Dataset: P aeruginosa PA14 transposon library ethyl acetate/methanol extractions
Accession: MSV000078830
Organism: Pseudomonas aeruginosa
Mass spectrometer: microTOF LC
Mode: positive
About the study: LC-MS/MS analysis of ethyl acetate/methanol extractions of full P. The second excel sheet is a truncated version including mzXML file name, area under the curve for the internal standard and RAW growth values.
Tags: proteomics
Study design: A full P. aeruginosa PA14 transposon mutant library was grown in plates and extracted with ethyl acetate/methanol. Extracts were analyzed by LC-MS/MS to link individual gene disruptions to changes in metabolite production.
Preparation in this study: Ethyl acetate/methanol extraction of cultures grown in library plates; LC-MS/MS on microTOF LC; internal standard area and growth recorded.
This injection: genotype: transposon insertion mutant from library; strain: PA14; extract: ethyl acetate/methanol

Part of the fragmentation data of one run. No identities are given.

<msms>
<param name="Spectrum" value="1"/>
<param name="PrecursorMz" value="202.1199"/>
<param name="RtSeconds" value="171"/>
<moz>104.0342 118.0539 120.0362 130.0584 158.0770 159.0636 160.0670 161.0745 162.0413 163.0979 172.0704 174.0546 185.1157 202.1192</moz>
<I>0.04 0.07 0.04 0.14 0.05 1.00 0.59 0.08 0.06 0.04 0.10 0.04 0.05 0.77</I>
</msms>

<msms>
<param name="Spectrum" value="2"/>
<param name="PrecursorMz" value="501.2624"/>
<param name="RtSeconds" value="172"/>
<moz>115.0762 120.0723 127.0792 133.0573 136.0677 137.0698 155.0766 183.1457 184.0714 204.1345 213.0851 214.0933 217.1305 224.1441 229.1041 230.1120 233.1291 240.1658 245.1313 252.1342 261.1249 269.1456 290.1434 301.1917 337.2235 365.2154 399.1974 415.2027</moz>
<I>0.07 0.07 0.09 0.07 0.16 0.06 0.19 0.37 0.13 0.08 0.27 0.06 0.10 0.06 0.08 1.00 0.19 0.08 0.19 0.07 0.20 0.07 0.08 0.18 0.41 0.11 0.07 0.05</I>
</msms>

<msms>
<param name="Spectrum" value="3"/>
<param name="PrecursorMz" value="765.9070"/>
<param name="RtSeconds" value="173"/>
<moz>127.0777 155.0773 165.1315 183.1465 211.1457 217.1311 229.1521 230.1449 233.1247 244.1398 245.1224 252.1315 261.1279 274.1516 284.1371 302.1520 337.2265 339.2341 365.2206 376.2211 408.1936 409.2012 415.2382 530.2951 531.2990 563.2453 594.3196 631.3193</moz>
<I>0.05 0.11 0.03 0.10 0.03 0.05 1.00 0.10 0.04 0.02 0.04 0.04 0.04 0.05 0.06 0.12 0.08 0.02 0.05 0.14 0.02 0.03 0.02 0.21 0.02 0.02 0.11 0.03</I>
</msms>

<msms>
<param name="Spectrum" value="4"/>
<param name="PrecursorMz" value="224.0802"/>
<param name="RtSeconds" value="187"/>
<moz>124.0150 130.0427 152.0426 153.0365 154.0488 170.0572 171.0472 174.9728 179.0563 180.0600 181.0714 182.0744 190.0775 196.0805 197.0685 207.0535 208.0540 224.0822</moz>
<I>0.02 0.02 0.16 0.08 0.02 0.08 0.09 0.03 1.00 0.26 0.17 0.04 0.02 0.11 0.12 0.53 0.16 0.13</I>
</msms>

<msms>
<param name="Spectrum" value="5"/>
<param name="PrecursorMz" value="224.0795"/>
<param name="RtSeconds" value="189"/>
<moz>104.9925 120.0295 128.0441 129.0415 130.0210 142.9764 153.0376 162.9599 172.0508 177.0872 178.1321 179.0548 180.0612 181.0684 197.0679 207.0511 208.0474 209.1258</moz>
<I>0.04 0.02 0.04 0.04 0.04 0.05 0.05 0.04 0.03 0.03 0.04 1.00 0.04 0.03 0.08 0.37 0.12 0.02</I>
</msms>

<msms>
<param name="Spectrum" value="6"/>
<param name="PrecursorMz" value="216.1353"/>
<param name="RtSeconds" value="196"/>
<moz>131.0627 158.0501 159.0630 160.0657 172.0678 173.0810 176.0710 216.1359</moz>
<I>0.08 0.08 0.81 0.18 0.16 0.13 0.06 1.00</I>
</msms>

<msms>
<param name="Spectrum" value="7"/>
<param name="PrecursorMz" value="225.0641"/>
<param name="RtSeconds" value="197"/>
<moz>104.0344 143.0526 144.1373 152.0463 153.0443 159.0612 170.0499 172.0758 179.0563 179.1682 180.0577 197.0632 207.0499 208.0578 225.0633</moz>
<I>0.04 0.06 0.04 0.07 0.05 0.05 0.09 0.05 1.00 0.04 0.15 0.13 0.31 0.17 0.16</I>
</msms>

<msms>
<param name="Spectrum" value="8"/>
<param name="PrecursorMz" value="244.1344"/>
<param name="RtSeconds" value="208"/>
<moz>130.0643 144.0835 146.0490 158.0534 159.0639 160.0667 162.0462 163.0573 168.0687 172.0694 173.0721 174.0546 175.0559 176.0619 183.0573 184.0698 186.0484 187.0810 197.0776 198.0933 199.0941 200.0630 210.0863 212.1092 213.1100 214.0768 216.0987 242.1612</moz>
<I>0.34 0.18 0.18 0.79 1.00 0.69 0.53 0.13 0.19 1.00 0.22 0.25 0.61 0.25 0.32 0.31 0.22 0.15 0.54 0.42 0.14 0.14 0.18 0.14 0.18 0.18 0.41 0.22</I>
</msms>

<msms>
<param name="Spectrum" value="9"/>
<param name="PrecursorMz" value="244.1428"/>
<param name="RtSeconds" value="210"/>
<moz>130.0644 132.0347 146.0496 156.0729 158.0551 159.0584 160.0756 163.0492 167.0695 170.0605 172.0723 175.0654 183.0647 184.0722 185.0792 186.0520 195.0459 198.0856 203.0858 212.1043 212.1971 213.0430 234.9892 242.1314</moz>
<I>0.10 0.11 0.11 0.06 0.16 1.00 0.07 0.11 0.11 0.16 0.34 0.08 0.30 0.33 0.19 0.16 0.09 0.47 0.07 0.61 0.10 0.11 0.09 0.08</I>
</msms>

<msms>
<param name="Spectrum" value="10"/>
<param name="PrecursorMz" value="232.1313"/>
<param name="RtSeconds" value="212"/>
<moz>142.0635 146.0531 147.0597 148.0612 159.0616 160.0681 172.0929 174.9749 175.0591 176.0589 186.0543 187.0817 188.0682 230.1527 232.1315</moz>
<I>0.07 0.28 0.20 0.10 0.07 0.08 0.05 0.09 0.48 0.11 0.08 0.06 0.05 0.58 1.00</I>
</msms>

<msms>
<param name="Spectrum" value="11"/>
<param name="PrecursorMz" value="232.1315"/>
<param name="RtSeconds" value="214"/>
<moz>157.0418 159.0587 160.0598 166.0505 172.0759 174.0382 175.0583 188.0592 189.0746 212.0675 230.1487 232.1294</moz>
<I>0.11 0.30 0.11 0.16 0.09 0.13 1.00 0.13 0.09 0.10 0.58 0.53</I>
</msms>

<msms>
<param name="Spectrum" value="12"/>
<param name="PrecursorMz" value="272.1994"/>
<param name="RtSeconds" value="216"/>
<moz>146.0564 155.9008 158.0493 158.9827 159.0605 160.0591 161.0445 168.0778 171.0565 172.0715 173.0854 173.9449 174.0795 175.0565 183.0656 184.0725 185.0748 186.0799 188.0671 189.9776 198.0904 202.0964 224.0957 228.1127 264.8121 270.1809 272.1986</moz>
<I>0.03 0.03 0.02 0.02 0.32 0.03 0.04 0.03 0.03 0.15 0.05 0.03 0.03 0.03 0.05 0.16 0.16 0.06 0.05 0.02 0.05 0.03 0.03 0.03 0.02 0.28 1.00</I>
</msms>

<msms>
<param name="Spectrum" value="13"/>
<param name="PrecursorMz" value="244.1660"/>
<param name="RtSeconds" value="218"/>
<moz>145.0415 146.0553 147.0553 158.0556 159.0621 160.0618 168.0722 172.0736 173.0713 174.0520 175.0548 176.0703 184.0714 185.0767 186.0881 189.0693 197.0091 216.0960 240.1272 242.1511 244.1652</moz>
<I>0.03 0.06 0.03 0.03 0.49 0.03 0.03 0.19 0.06 0.10 0.19 0.08 0.09 0.07 0.09 0.09 0.03 0.03 0.04 0.16 1.00</I>
</msms>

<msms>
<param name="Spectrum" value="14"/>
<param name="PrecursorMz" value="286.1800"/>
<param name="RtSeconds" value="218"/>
<moz>158.0495 159.0602 160.0661 162.0477 172.0681 173.0750 174.0461 175.0585 176.0533 177.0624 179.0346 183.0658 184.0704 185.0783 186.0605 188.0691 196.0708 197.0717 198.0935 198.8026 199.0916 201.0739 202.0785 241.1314 260.3195 270.1802 282.0543 286.1793</moz>
<I>0.10 1.00 0.54 0.11 0.47 0.19 0.10 0.43 0.12 0.09 0.14 0.17 0.68 0.10 0.26 0.30 0.09 0.15 0.37 0.11 0.10 0.20 0.15 0.10 0.09 0.34 0.10 0.75</I>
</msms>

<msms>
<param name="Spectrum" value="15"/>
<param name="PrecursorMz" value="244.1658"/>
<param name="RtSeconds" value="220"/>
<moz>106.0532 130.0517 131.0477 133.0917 144.0410 148.0047 158.0559 159.0629 160.0645 162.0496 162.1389 163.9948 168.0688 172.0706 173.0760 174.0463 175.0575 184.0726 184.9511 185.0849 186.0877 190.0836 198.0859 241.8394 242.1505 244.1681</moz>
<I>0.02 0.02 0.02 0.04 0.02 0.02 0.08 0.90 0.09 0.02 0.03 0.02 0.02 0.21 0.09 0.03 0.08 0.17 0.02 0.09 0.17 0.02 0.04 0.04 0.07 1.00</I>
</msms>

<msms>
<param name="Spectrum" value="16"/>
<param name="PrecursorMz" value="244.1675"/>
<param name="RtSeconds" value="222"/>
<moz>98.0305 99.9333 117.0516 120.0332 131.0548 132.0711 146.0610 147.0676 158.0547 159.0622 160.0676 161.0689 162.0539 170.0494 172.0704 173.0735 174.0797 175.0543 176.0617 180.0339 184.0690 185.0765 186.0824 187.0808 202.0875 216.0959 242.1506 244.1682</moz>
<I>0.02 0.02 0.02 0.02 0.02 0.02 0.02 0.03 0.07 0.78 0.05 0.03 0.09 0.02 0.27 0.11 0.04 0.09 0.02 0.02 0.12 0.06 0.11 0.02 0.02 0.02 0.14 1.00</I>
</msms>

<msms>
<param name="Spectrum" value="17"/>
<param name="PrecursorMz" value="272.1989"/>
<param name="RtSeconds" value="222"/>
<moz>149.9184 158.0610 159.0607 160.0717 168.0768 172.0699 172.9629 173.0765 174.0696 175.0585 176.0871 184.0718 185.0732 186.0836 187.0895 188.0603 189.0652 198.0862 199.0992 202.0875 202.1509 203.1037 204.1680 212.0947 214.1139 270.1860 272.1989</moz>
<I>0.04 0.03 0.82 0.07 0.06 0.39 0.03 0.03 0.06 0.10 0.04 0.48 0.21 0.11 0.07 0.14 0.06 0.07 0.03 0.03 0.03 0.04 0.03 0.04 0.04 0.69 1.00</I>
</msms>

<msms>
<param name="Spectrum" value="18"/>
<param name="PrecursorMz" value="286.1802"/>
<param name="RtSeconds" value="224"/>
<moz>105.0641 130.0570 155.0745 157.0813 158.0561 159.0626 162.0510 168.0746 172.0726 173.0804 174.0462 175.0546 180.0853 183.0745 184.0707 185.0762 186.0551 188.0676 196.0754 196.1423 197.0718 198.0854 199.0896 200.0773 212.1010 223.1525 270.1834 286.1794</moz>
<I>0.07 0.07 0.07 0.14 0.42 0.96 0.44 0.07 0.68 0.10 0.12 0.16 0.10 0.14 0.67 0.19 0.31 0.17 0.08 0.09 0.16 0.65 0.16 0.12 0.19 0.08 0.58 1.00</I>
</msms>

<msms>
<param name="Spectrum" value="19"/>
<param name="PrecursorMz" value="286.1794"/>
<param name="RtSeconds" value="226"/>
<moz>120.0362 133.9534 143.0676 145.0415 158.0574 159.0620 160.0766 162.0527 172.0689 174.0559 175.0575 176.0619 177.0698 182.0926 183.0715 184.0693 185.0782 186.0739 188.0683 196.0709 198.0865 199.0904 212.0989 217.0999 226.1192 240.1312 270.1820 286.1783</moz>
<I>0.07 0.11 0.07 0.07 0.17 0.93 0.07 0.26 0.53 0.13 0.28 0.08 0.08 0.07 0.18 0.46 0.14 0.11 0.19 0.11 0.61 0.16 0.14 0.09 0.16 0.21 0.57 1.00</I>
</msms>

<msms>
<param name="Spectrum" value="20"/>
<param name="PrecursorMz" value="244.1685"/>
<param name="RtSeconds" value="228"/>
<moz>120.0358 130.0517 146.0562 154.9866 158.0330 159.0623 160.0686 162.0489 168.0720 172.0698 173.0735 174.0876 175.0556 182.0919 184.0698 185.0773 186.0779 187.0541 198.0875 199.1077 206.9640 212.0848 242.1528 242.2449 244.1661</moz>
<I>0.02 0.02 0.01 0.01 0.01 0.42 0.11 0.02 0.02 0.20 0.04 0.01 0.07 0.02 0.15 0.08 0.01 0.01 0.04 0.01 0.01 0.02 0.12 0.01 1.00</I>
</msms>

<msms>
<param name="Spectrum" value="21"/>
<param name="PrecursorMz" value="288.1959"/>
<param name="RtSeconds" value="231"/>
<moz>129.0626 133.0397 147.0599 156.0782 158.0520 159.0618 160.0644 162.0482 172.0694 174.0442 175.0571 176.0623 182.0921 183.0630 184.0694 185.0717 185.7836 186.0613 187.0820 188.0617 196.0614 198.0864 199.0846 200.0908 268.1625 270.1833 286.1802 288.1935</moz>
<I>0.03 0.05 0.10 0.06 0.05 0.30 0.05 0.07 0.13 0.04 0.32 0.07 0.04 0.10 0.24 0.13 0.03 0.15 0.05 0.08 0.03 0.15 0.05 0.03 0.04 0.38 0.60 1.00</I>
</msms>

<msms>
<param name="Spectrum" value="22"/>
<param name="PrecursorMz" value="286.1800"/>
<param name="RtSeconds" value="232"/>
<moz>130.0587 132.0381 146.0549 156.0764 158.0524 159.0625 160.0676 162.0505 172.0701 173.0776 174.0506 175.0593 176.0562 183.0641 184.0727 185.0787 186.0857 188.0687 190.0748 198.0881 199.0897 212.0997 213.1082 226.1178 228.1289 270.1804 284.2026 286.1792</moz>
<I>0.09 0.05 0.09 0.06 0.20 1.00 0.21 0.45 0.22 0.07 0.08 0.29 0.07 0.29 0.30 0.15 0.23 0.17 0.06 0.28 0.10 0.06 0.06 0.07 0.13 0.23 0.06 0.95</I>
</msms>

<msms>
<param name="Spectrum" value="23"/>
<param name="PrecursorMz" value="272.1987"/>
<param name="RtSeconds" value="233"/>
<moz>92.0464 130.0592 144.0377 146.0569 158.0497 159.0630 160.0645 161.0692 166.0667 168.0722 170.0570 172.0703 173.0781 175.0573 178.0383 183.0747 184.0702 185.0750 186.0831 198.0857 199.0944 212.0579 219.8324 229.1630 234.9893 269.7210 270.1845 272.1988</moz>
<I>0.03 0.02 0.02 0.01 0.01 0.49 0.05 0.02 0.02 0.02 0.02 0.27 0.04 0.04 0.03 0.03 0.34 0.15 0.08 0.07 0.02 0.02 0.02 0.01 0.02 0.02 0.34 1.00</I>
</msms>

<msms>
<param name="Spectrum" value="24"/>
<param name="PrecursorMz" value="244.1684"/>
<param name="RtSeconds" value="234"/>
<moz>130.0595 145.0447 159.0618 160.0660 168.0761 172.0704 173.0786 175.0586 184.0712 185.0781 186.0772 198.0888 242.1507 244.1677</moz>
<I>0.02 0.02 0.60 0.08 0.03 0.22 0.04 0.01 0.24 0.12 0.03 0.01 0.19 1.00</I>
</msms>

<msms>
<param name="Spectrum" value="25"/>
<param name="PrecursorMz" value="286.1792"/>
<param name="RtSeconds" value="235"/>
<moz>103.0418 128.0296 130.0572 146.0550 147.0601 158.0536 159.0620 160.0648 162.0472 166.0585 172.0638 173.0754 174.0490 175.0565 176.0621 183.0654 184.0707 185.0797 186.0603 188.0697 198.0873 199.0975 202.0875 212.1044 216.0963 240.1319 284.1819 286.1777</moz>
<I>0.07 0.07 0.07 0.14 0.22 0.22 0.91 0.12 0.29 0.08 0.17 0.07 0.31 0.69 0.12 0.37 0.50 0.10 0.38 0.19 0.62 0.14 0.14 0.07 0.09 0.11 0.10 1.00</I>
</msms>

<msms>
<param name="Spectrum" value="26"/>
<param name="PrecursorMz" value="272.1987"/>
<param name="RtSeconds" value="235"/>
<moz>121.0302 130.0572 143.0830 156.0765 158.0550 159.0602 160.0658 162.0497 168.0768 169.0833 170.0569 172.0700 173.0799 174.0716 175.0560 176.0669 183.0471 184.0711 185.0776 186.0833 187.0899 198.0901 199.0990 200.0984 212.1009 269.8979 270.1856 272.1987</moz>
<I>0.02 0.02 0.01 0.01 0.01 0.46 0.05 0.02 0.08 0.01 0.01 0.26 0.06 0.02 0.06 0.01 0.01 0.25 0.19 0.09 0.02 0.03 0.03 0.01 0.01 0.01 0.40 1.00</I>
</msms>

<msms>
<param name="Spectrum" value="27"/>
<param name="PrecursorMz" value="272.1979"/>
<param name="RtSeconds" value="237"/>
<moz>116.0401 118.0539 130.0550 144.0349 156.0524 158.0528 159.0630 160.0648 162.0533 163.1345 168.0745 169.0784 171.7949 172.0706 173.0766 175.0588 183.0659 184.0707 185.0783 186.0795 187.0900 198.0853 200.0939 214.1193 227.1601 244.1344 270.1849 272.1999</moz>
<I>0.03 0.01 0.02 0.01 0.01 0.02 0.30 0.10 0.01 0.01 0.03 0.02 0.01 0.26 0.03 0.11 0.01 0.23 0.19 0.05 0.01 0.06 0.02 0.01 0.01 0.02 0.47 1.00</I>
</msms>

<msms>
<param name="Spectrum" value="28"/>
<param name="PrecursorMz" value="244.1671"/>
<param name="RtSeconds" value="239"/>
<moz>116.9757 132.0930 158.0653 159.0616 160.0672 161.0607 172.0725 173.0717 175.0531 179.0856 184.0588 186.0504 187.0570 188.0759 200.0579 244.1673</moz>
<I>0.05 0.03 0.03 0.62 0.10 0.05 0.18 0.09 0.05 0.06 0.03 0.37 0.03 0.04 0.04 1.00</I>
</msms>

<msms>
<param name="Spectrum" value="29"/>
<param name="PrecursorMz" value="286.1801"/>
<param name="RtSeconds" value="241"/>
<moz>130.0555 133.0521 146.0567 158.0525 159.0615 160.0623 162.0488 170.0579 172.0708 175.0590 176.0659 183.0623 184.0727 185.0769 186.0825 188.0645 189.0696 198.0894 199.0922 200.0697 201.0740 226.1187 228.1411 230.9417 240.1327 270.1755 284.1888 286.1809</moz>
<I>0.07 0.07 0.13 0.12 0.66 0.09 0.25 0.07 0.17 0.52 0.06 0.11 0.35 0.16 0.31 0.27 0.05 0.36 0.14 0.06 0.06 0.05 0.06 0.06 0.07 0.07 0.06 1.00</I>
</msms>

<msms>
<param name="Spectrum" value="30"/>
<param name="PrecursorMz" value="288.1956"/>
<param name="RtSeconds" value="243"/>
<moz>130.0574 132.0396 133.0404 146.0596 147.0584 156.0395 158.0531 159.0618 160.0684 162.0504 163.0577 170.0560 172.0732 175.0574 183.0619 184.0726 185.0725 186.0806 187.0935 188.0655 189.0687 198.0854 199.0931 200.0921 212.1042 214.1204 286.1805 288.1958</moz>
<I>0.02 0.03 0.02 0.03 0.04 0.02 0.10 0.42 0.05 0.12 0.02 0.03 0.07 0.19 0.05 0.16 0.05 0.14 0.03 0.15 0.03 0.13 0.04 0.05 0.07 0.03 0.51 1.00</I>
</msms>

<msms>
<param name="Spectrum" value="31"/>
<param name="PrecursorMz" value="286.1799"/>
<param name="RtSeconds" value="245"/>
<moz>130.0591 146.0538 147.0608 156.0734 158.0531 159.0627 160.0634 162.0497 172.0723 173.0745 175.0587 176.0726 183.0641 184.0734 185.0784 186.0583 188.0659 189.0758 198.0878 199.0862 202.0841 212.1048 226.1236 240.1408 268.1664 270.1880 284.2049 286.1802</moz>
<I>0.13 0.16 0.06 0.06 0.12 0.69 0.04 0.34 0.21 0.06 0.83 0.08 0.13 0.52 0.18 0.22 0.26 0.06 0.33 0.08 0.12 0.18 0.11 0.04 0.07 0.05 0.09 1.00</I>
</msms>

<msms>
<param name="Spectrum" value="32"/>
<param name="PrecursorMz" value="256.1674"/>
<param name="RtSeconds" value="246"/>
<moz>119.0610 129.0636 146.0508 147.0607 158.0583 159.0625 161.0779 162.0502 168.0777 170.0473 172.0728 173.0821 174.0522 175.0585 176.0657 184.0626 185.0856 186.0535 188.0670 198.0853 200.0755 201.0606 202.0843 211.0482 216.1065 226.1248 228.1037 256.1701</moz>
<I>0.05 0.07 0.20 0.14 0.06 0.09 0.03 0.04 0.09 0.03 0.13 0.06 0.08 1.00 0.05 0.09 0.04 0.80 0.13 0.05 0.14 0.04 0.11 0.05 0.04 0.05 0.04 0.16</I>
</msms>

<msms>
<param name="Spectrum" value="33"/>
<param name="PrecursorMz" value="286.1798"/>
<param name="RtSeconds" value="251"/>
<moz>146.0523 147.0626 156.0781 158.0544 159.0629 160.0695 162.0508 170.0586 172.0726 174.0511 175.0570 176.0650 183.0695 184.0717 185.0779 186.0614 188.0706 197.0828 198.0882 199.0925 200.0920 202.0803 211.0947 212.1032 213.1111 240.1332 284.1952 286.1815</moz>
<I>0.08 0.06 0.06 0.14 0.39 0.07 0.22 0.05 0.14 0.06 0.32 0.07 0.11 0.37 0.07 0.17 0.15 0.05 0.58 0.14 0.06 0.05 0.05 0.10 0.06 0.06 0.05 1.00</I>
</msms>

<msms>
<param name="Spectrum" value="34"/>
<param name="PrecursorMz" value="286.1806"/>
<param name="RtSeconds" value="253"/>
<moz>130.0570 146.0529 147.0591 158.0545 159.0619 160.0682 162.0485 171.0632 172.0708 173.0751 174.0497 175.0591 176.0657 183.0624 184.0719 185.0793 186.0623 188.0679 189.0732 198.0892 199.0921 201.0743 202.0822 210.0874 212.1031 226.1203 240.1357 286.1793</moz>
<I>0.05 0.08 0.04 0.11 0.39 0.06 0.14 0.04 0.14 0.05 0.08 0.21 0.06 0.13 0.31 0.05 0.12 0.12 0.04 0.41 0.15 0.04 0.03 0.03 0.04 0.06 0.06 1.00</I>
</msms>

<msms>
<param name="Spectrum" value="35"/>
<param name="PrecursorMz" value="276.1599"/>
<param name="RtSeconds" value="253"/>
<moz>146.0550 147.0598 159.0639 160.0673 162.0515 172.0704 174.0485 175.0588 176.0617 178.0424 186.0867 188.0679 189.0705 202.0839 203.0826 214.1151 230.1132 231.1160 273.2075 274.1809 276.1611</moz>
<I>0.09 0.13 0.19 0.05 0.05 0.12 0.06 0.75 0.14 0.04 0.09 0.19 0.06 0.07 0.02 0.02 0.03 0.02 0.08 1.00 0.21</I>
</msms>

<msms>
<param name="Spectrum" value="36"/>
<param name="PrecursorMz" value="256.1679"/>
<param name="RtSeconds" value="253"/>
<moz>125.0611 133.0480 146.0510 147.0577 159.0619 160.0682 162.0664 167.0666 168.0767 172.0716 173.0789 174.0664 175.0589 183.0581 184.0721 185.0789 186.0515 187.0915 188.0730 189.0706 196.0717 200.0691 201.0750 202.0760 212.0958 214.0871 228.1325 256.1668</moz>
<I>0.03 0.03 0.13 0.07 1.00 0.11 0.03 0.04 0.16 0.29 0.06 0.04 0.29 0.04 0.30 0.13 0.53 0.06 0.07 0.04 0.04 0.07 0.03 0.04 0.04 0.07 0.03 0.35</I>
</msms>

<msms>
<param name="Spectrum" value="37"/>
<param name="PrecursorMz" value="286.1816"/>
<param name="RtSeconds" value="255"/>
<moz>130.0598 145.0450 146.0530 156.0744 158.0549 159.0625 160.0684 162.0485 172.0705 174.0516 175.0575 176.0642 183.0657 184.0710 185.0789 186.0583 188.0666 196.0726 198.0890 199.0943 201.0728 202.0822 212.1045 226.1218 240.1379 241.1372 284.2014 286.1815</moz>
<I>0.03 0.03 0.06 0.04 0.09 0.43 0.08 0.09 0.17 0.03 0.23 0.05 0.10 0.38 0.09 0.11 0.08 0.04 0.35 0.06 0.03 0.03 0.07 0.05 0.06 0.03 0.04 1.00</I>
</msms>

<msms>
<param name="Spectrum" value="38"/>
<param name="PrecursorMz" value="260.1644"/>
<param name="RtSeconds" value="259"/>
<moz>146.0526 147.0610 148.0652 159.0597 162.0517 174.0510 175.0578 176.0625 184.0697 186.0511 187.0542 188.0650 189.0707 200.0670 202.0802 203.0889 258.1472 260.1635</moz>
<I>0.08 0.15 0.01 0.02 0.01 0.03 0.58 0.08 0.01 0.48 0.10 0.09 0.05 0.05 0.04 0.01 0.34 1.00</I>
</msms>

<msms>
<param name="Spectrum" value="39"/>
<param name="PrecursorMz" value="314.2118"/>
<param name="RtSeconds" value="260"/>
<moz>132.0348 145.0417 146.0569 154.0203 158.0554 159.0597 160.0608 162.0522 171.0571 172.0702 174.0539 176.0611 179.0349 184.0741 186.0885 188.0718 189.0656 198.0935 202.0789 221.1007 255.2337 279.1292 283.1799 296.2021 298.2116 300.2046 312.1863 314.2112</moz>
<I>0.07 0.06 0.06 0.06 0.08 0.42 0.11 0.14 0.10 0.10 0.09 0.07 0.08 0.16 0.08 0.17 0.07 0.12 0.08 0.10 0.06 0.09 0.07 0.10 0.16 0.07 0.07 1.00</I>
</msms>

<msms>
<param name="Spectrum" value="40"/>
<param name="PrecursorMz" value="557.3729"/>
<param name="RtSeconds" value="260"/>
<moz>159.0572 160.0596 174.0548 185.0785 213.0989 229.1438 265.1242 270.1834 271.1865 272.1989 273.2035 274.1794 275.1816 276.2188 277.1731 284.1918 285.1463 286.1767 287.1796 288.1973 289.1948 291.1623 298.2038 301.1994 334.1813 351.2191 364.0321 422.3604</moz>
<I>0.05 0.03 0.04 0.05 0.05 0.04 0.05 1.00 0.12 0.73 0.09 0.06 0.04 0.05 0.03 0.06 0.04 0.84 0.10 0.44 0.15 0.04 0.05 0.05 0.05 0.05 0.06 0.05</I>
</msms>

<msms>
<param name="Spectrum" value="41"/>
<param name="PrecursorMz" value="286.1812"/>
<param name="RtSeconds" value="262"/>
<moz>130.0559 132.0374 146.0535 147.0585 158.0549 159.0618 160.0660 162.0487 172.0705 173.0760 174.0501 175.0564 176.0626 183.0632 184.0712 185.0767 186.0722 188.0639 198.0870 199.0895 200.0961 212.1031 226.1218 228.1382 240.1359 270.1832 284.1984 286.1796</moz>
<I>0.04 0.06 0.05 0.05 0.16 0.91 0.07 0.28 0.26 0.05 0.06 0.34 0.05 0.10 0.31 0.10 0.12 0.09 0.44 0.06 0.04 0.08 0.04 0.03 0.04 0.06 0.09 1.00</I>
</msms>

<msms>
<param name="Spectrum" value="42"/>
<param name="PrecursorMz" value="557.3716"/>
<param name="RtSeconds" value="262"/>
<moz>121.9505 162.0495 171.0652 172.0671 184.0737 187.0896 198.0843 212.1598 230.1287 243.0401 269.2080 270.1862 271.1852 272.1997 273.1969 274.1988 280.1330 282.0865 286.1793 287.1845 288.1940 289.2038 298.2195 342.9655 364.4453 374.1094 417.1492 445.1782</moz>
<I>0.03 0.07 0.06 0.07 0.04 0.03 0.04 0.03 0.03 0.05 0.03 1.00 0.21 0.91 0.06 0.03 0.03 0.05 0.72 0.21 0.49 0.10 0.03 0.03 0.05 0.04 0.06 0.03</I>
</msms>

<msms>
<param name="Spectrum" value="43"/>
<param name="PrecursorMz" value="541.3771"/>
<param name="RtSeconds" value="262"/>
<moz>185.0792 270.1848 271.1866 272.2003 273.2035 284.1243 286.1823 288.1969 289.2074 425.9041</moz>
<I>0.03 1.00 0.19 0.53 0.05 0.02 0.04 0.05 0.02 0.03</I>
</msms>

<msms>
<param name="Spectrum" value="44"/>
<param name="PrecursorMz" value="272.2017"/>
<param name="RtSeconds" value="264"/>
<moz>130.0572 158.0537 159.0625 160.0661 168.0761 172.0713 173.0762 175.0590 184.0713 185.0783 186.0843 198.0873 199.0918 270.1853 272.2007</moz>
<I>0.01 0.02 0.47 0.06 0.04 0.21 0.04 0.03 0.26 0.14 0.07 0.03 0.02 0.42 1.00</I>
</msms>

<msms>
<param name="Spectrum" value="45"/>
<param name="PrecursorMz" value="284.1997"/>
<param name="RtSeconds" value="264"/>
<moz>130.0570 146.0517 156.0719 158.0531 159.0629 160.0712 162.0492 170.0595 171.0624 172.0704 173.0775 174.0494 175.0562 176.0628 183.0631 184.0715 185.0774 186.0521 188.0638 198.0868 199.0950 202.0840 212.1048 226.1211 240.1376 254.1547 268.1675 284.1987</moz>
<I>0.06 0.14 0.06 0.20 0.60 0.10 0.28 0.07 0.04 0.29 0.05 0.11 0.27 0.10 0.25 0.74 0.18 0.22 0.10 1.00 0.10 0.05 0.21 0.14 0.17 0.04 0.08 0.16</I>
</msms>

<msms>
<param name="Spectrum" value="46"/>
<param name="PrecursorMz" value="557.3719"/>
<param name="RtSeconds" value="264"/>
<moz>159.0706 160.0677 162.0416 172.0703 185.0033 185.0813 186.0614 188.0644 194.0414 232.8544 243.1498 260.1556 269.2150 270.1833 271.1872 272.1998 272.8513 273.2111 274.1887 284.2000 286.1786 287.1851 288.1978 289.1948 298.2091 362.3317 466.7369 487.3539</moz>
<I>0.04 0.02 0.02 0.04 0.02 0.03 0.02 0.03 0.03 0.02 0.03 0.02 0.02 1.00 0.20 0.72 0.02 0.08 0.03 0.04 0.82 0.16 0.46 0.10 0.04 0.03 0.04 0.05</I>
</msms>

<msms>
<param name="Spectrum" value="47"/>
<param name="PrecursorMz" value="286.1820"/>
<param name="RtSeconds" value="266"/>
<moz>130.0571 144.0371 145.0437 146.0535 156.0748 158.0542 159.0630 160.0673 162.0490 171.0634 172.0710 174.0504 175.0573 176.0658 183.0639 184.0726 185.0776 186.0789 188.0662 198.0887 199.0932 202.0838 212.1040 226.1220 240.1389 268.1667 270.1824 286.1818</moz>
<I>0.03 0.03 0.02 0.04 0.03 0.12 0.48 0.07 0.15 0.03 0.17 0.05 0.12 0.04 0.12 0.36 0.10 0.05 0.05 0.43 0.09 0.02 0.08 0.03 0.07 0.03 0.03 1.00</I>
</msms>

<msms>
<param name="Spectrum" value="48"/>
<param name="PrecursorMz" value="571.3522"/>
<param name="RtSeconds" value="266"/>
<moz>198.0879 284.1936 286.1811 287.1830 288.1963</moz>
<I>0.03 0.03 1.00 0.12 0.18</I>
</msms>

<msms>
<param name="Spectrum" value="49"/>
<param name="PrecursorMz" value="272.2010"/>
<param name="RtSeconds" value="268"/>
<moz>146.0521 147.0607 158.0526 159.0625 160.0647 168.0752 172.0705 173.0755 175.0572 184.0704 185.0782 186.0827 187.0889 188.0664 198.0865 199.0905 270.1847 272.2004</moz>
<I>0.01 0.02 0.01 0.36 0.04 0.03 0.20 0.05 0.09 0.29 0.18 0.06 0.02 0.02 0.03 0.01 0.47 1.00</I>
</msms>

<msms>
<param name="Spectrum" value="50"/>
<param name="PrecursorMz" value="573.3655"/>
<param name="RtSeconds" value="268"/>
<moz>130.0209 158.0498 175.0486 184.0767 185.0813 268.1636 272.2058 283.2230 284.1931 285.2110 286.1791 286.2955 287.1798 287.9680 288.1946 289.2016 293.1544 294.1065 298.2188 303.1941 343.2258 362.2589 399.2631 425.0371 437.2795 457.1608</moz>
<I>0.04 0.04 0.03 0.03 0.03 0.04 0.06 0.03 0.03 0.06 0.47 0.04 0.12 0.02 1.00 0.10 0.04 0.03 0.07 0.05 0.04 0.04 0.03 0.04 0.03 0.04</I>
</msms>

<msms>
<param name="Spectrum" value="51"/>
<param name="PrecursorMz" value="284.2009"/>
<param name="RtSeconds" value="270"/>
<moz>130.0540 144.0397 146.0532 147.0624 158.0543 159.0627 160.0670 162.0538 172.0711 173.0748 174.0536 175.0553 176.0641 182.0850 183.0651 184.0697 185.0788 186.0540 187.0842 188.0685 189.0744 198.0871 199.0941 200.0908 210.0762 212.1069 240.1347 284.1998</moz>
<I>0.04 0.02 0.08 0.03 0.06 0.57 0.10 0.04 0.16 0.04 0.04 0.28 0.03 0.02 0.07 0.16 0.07 0.30 0.03 0.06 0.02 0.25 0.04 0.02 0.03 0.04 0.03 1.00</I>
</msms>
